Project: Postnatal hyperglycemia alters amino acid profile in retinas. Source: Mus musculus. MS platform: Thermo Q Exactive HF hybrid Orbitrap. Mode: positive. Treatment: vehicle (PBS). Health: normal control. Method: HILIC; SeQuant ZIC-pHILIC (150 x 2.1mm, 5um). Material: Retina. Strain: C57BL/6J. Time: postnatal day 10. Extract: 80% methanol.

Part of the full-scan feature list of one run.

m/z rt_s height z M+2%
261.0367 854 1.8e5 - -
128.9536 854 1.1e5 - -
710.0787 856 3.8e5 - -
709.6492 856 1.3e5 - -
220.9251 856 7.5e4 - -
198.9432 856 7.0e4 - -
993.7077 856 5.0e4 - -
621.9459 856 4.8e4 - -
679.0674 856 4.4e4 - -
284.1966 856 4.3e4 - -
120.9662 856 3.0e4 - -
710.2216 857 3.1e5 - -
104.1454 857 1.9e5 - -
260.0196 857 9.2e4 - -
621.0690 857 8.7e4 - -
218.9840 857 5.1e4 - -
355.0186 857 4.4e4 - -
593.0602 857 4.3e4 - -
592.9346 857 4.2e4 - -
217.9499 857 3.1e4 - -
828.2574 859 1.6e5 - -
258.6623 859 6.2e4 - -
262.8971 859 5.0e4 - -
318.8926 859 3.7e4 - -
242.0448 859 3.4e4 - -
621.4447 860 2.6e5 - -
257.1527 860 1.0e5 - -
103.8137 860 7.8e4 - -
74.0855 860 5.9e4 - -
618.9422 860 5.7e4 2 -
827.7564 860 5.7e4 - -
157.0797 861 8.8e4 - -
203.0064 861 4.1e4 - -
74.0859 861 4.1e4 - -
240.0336 861 4.1e4 - -
262.8876 861 4.0e4 - -
164.9203 863 5.6e4 - -
239.0411 863 5.2e4 - -
330.0726 863 4.5e4 - -
148.0602 864 1.5e5 - -
827.9227 866 1.4e5 2 -
86.0971 866 8.2e4 - -
484.2767 866 8.2e4 - -
250.0507 866 3.4e4 - -
320.1088 867 3.7e4 - -
262.1394 868 4.3e5 1 -
828.0905 868 1.8e5 - -
104.3997 868 1.2e5 - -
706.0827 868 7.5e4 - -
657.1235 868 7.4e4 - -
828.7589 868 5.7e4 - -
270.0581 868 5.1e4 - -
248.0761 870 1.3e5 - -
590.0898 870 1.2e5 - -
103.8159 870 1.2e5 - -
353.4279 870 5.3e4 - -
186.9362 870 5.3e4 - -
628.3255 870 4.1e4 - -
78.2674 870 3.4e4 - -
308.0808 871 2.2e5 2 -
249.0714 871 1.4e5 - -
104.4009 871 9.5e4 - -
148.0966 871 6.7e4 - -
755.0915 871 5.6e4 - -
100.5302 871 5.3e4 - -
566.1771 871 4.4e4 - -
279.2528 871 4.4e4 - -
88.3562 871 4.0e4 - -
88.0763 872 2.7e5 - -
105.0906 872 2.7e5 - -
711.1271 872 1.8e5 - -
103.8140 872 1.1e5 - -
97.9919 872 8.6e4 - -
461.6225 872 5.3e4 - -
904.7854 872 4.9e4 - -
628.3158 872 4.8e4 - -
182.0841 872 4.3e4 - -
88.3568 872 3.8e4 - -
148.1138 872 3.8e4 - -
226.1948 872 3.7e4 - -
69.8125 872 3.3e4 - -
104.0686 874 3.4e5 3 -
304.1612 874 3.1e5 - -
276.1550 874 2.3e5 - -
104.1196 874 1.9e5 - -
621.8210 874 1.3e5 - -
828.5910 874 7.5e4 - -
657.1500 874 5.1e4 - -
279.2508 874 4.1e4 - -
210.0971 874 4.0e4 - -
271.0532 874 3.8e4 - -
353.4307 874 3.4e4 - -
733.1089 875 1.1e5 1 -
245.0766 875 9.1e4 - -
116.1073 875 8.9e4 - -
904.7685 875 4.6e4 - -
133.8420 875 3.8e4 - -
106.1075 876 7.6e4 - -
100.1128 876 4.3e4 - -
214.0989 876 3.7e4 - -
278.5722 878 9.3e4 2 -
222.7996 878 8.8e4 - -
710.6505 878 5.8e4 - -
424.1018 878 5.5e4 - -
310.0867 878 5.5e4 - -
712.1296 878 4.5e4 - -
285.0690 878 4.3e4 - -
557.1415 878 3.1e4 - -
213.0944 878 3.0e4 - -
164.9203 880 7.1e4 - -
462.1939 880 4.1e4 - -
152.0566 880 3.4e4 - -
118.0865 882 1.0e5 - -
183.9649 883 1.2e5 - -
284.1966 883 4.9e4 - -
76.0764 883 4.0e4 - -
260.0009 883 3.9e4 - -
444.0316 885 3.9e5 1 -
104.0505 885 7.5e4 - -
466.0136 885 6.8e4 - -
104.0957 885 5.2e4 - -
382.8369 885 5.1e4 - -
133.0802 885 4.7e4 - -
230.9948 885 3.9e4 - -
827.7547 885 3.5e4 - -
252.9767 886 1.7e5 - -
556.1380 886 1.0e5 - -
97.0767 886 4.1e4 - -
360.0120 886 4.1e4 - -
109.0763 887 2.0e5 - -
372.9261 887 5.0e4 - -
248.0213 890 2.3e5 - -
338.0301 890 2.1e5 - -
363.0152 890 7.3e4 - -
367.9709 890 5.5e4 - -
482.9648 890 4.5e4 - -
593.0044 890 4.0e4 - -
478.0095 890 3.3e4 - -
133.0277 891 3.1e5 - -
240.9056 891 3.1e4 - -
310.0084 892 3.2e4 - -
235.9502 893 3.2e4 - -
137.9831 895 1.9e5 - -
104.0874 895 1.8e5 - -
257.9320 895 1.3e5 - -
176.9614 895 9.1e4 - -
104.0887 896 2.1e5 - -
262.8875 897 2.2e5 - -
264.0711 897 7.5e4 - -
164.9206 900 1.1e5 - -
89.0716 900 3.6e4 - -
265.1115 903 1.9e5 - -
262.8972 903 4.3e4 - -
238.0918 903 3.7e4 - -
205.1546 904 3.9e5 1 -
210.0607 904 2.7e5 1 -
334.9654 904 5.4e4 - -
76.0400 904 3.5e4 - -
230.9900 905 8.8e4 - -
297.0566 905 5.1e4 - -
286.0530 905 3.8e4 - -
206.1518 908 1.7e5 2 -
256.0425 908 3.1e4 - -
606.0850 909 7.4e4 1 -
164.0083 909 3.4e4 - -
74.0608 909 3.1e4 - -
260.1967 911 2.8e5 1 -
236.9980 911 2.8e5 1 -
258.9800 911 5.3e4 - -
212.0394 911 3.5e4 - -
188.1155 912 2.7e5 2 -
375.2237 912 8.1e4 1 -
356.9568 912 3.5e4 - -
110.0717 918 1.3e5 - -
464.0816 920 9.2e4 1 -
406.1457 923 2.3e5 1 -
328.0750 923 6.3e4 - -
428.1277 923 5.3e4 1 -
306.0930 923 5.0e4 - -
371.6044 925 3.7e5 2 -
257.1528 925 5.4e4 - -
742.2029 926 1.2e5 1 8
330.0729 926 4.9e4 - -
764.1851 926 3.4e4 1 -
165.0880 927 1.9e5 - -
105.0428 933 6.9e4 - -
250.0508 933 3.4e4 - -
387.1398 934 1.0e5 1 -
364.2027 934 3.2e4 2 -
446.0843 934 3.2e4 - -
424.1021 936 1.0e5 1 -
399.1446 936 4.1e4 - -
90.0920 940 3.1e5 - -
183.9746 940 4.7e4 - -
306.0754 947 1.2e5 1 -
220.9253 947 8.9e4 - -
328.0573 947 6.1e4 - -
193.0947 948 3.9e4 - -
301.1522 952 7.2e4 - -
175.1859 957 4.5e4 - -
